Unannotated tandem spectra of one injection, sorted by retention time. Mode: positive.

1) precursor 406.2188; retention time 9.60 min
s (> 40 %): 406.2193

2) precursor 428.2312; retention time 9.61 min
s (> 40 %): 428.2319

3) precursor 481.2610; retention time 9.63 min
s (> 40 %): 481.2631
m (10–40 %): 478.2577; 479.2531
w (≤ 10 %): 450.2475; 478.7584; 478.9159; 479.7566

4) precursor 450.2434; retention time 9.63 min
s (> 40 %): 450.2441
w (≤ 10 %): 393.2052

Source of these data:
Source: Pseudomonas fluorescens
MS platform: micrOTOF-Q II
Sample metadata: method: micrOTOF-Q II; material: bacterial culture extract
Project: 370 UK Pseudomonas
MassIVE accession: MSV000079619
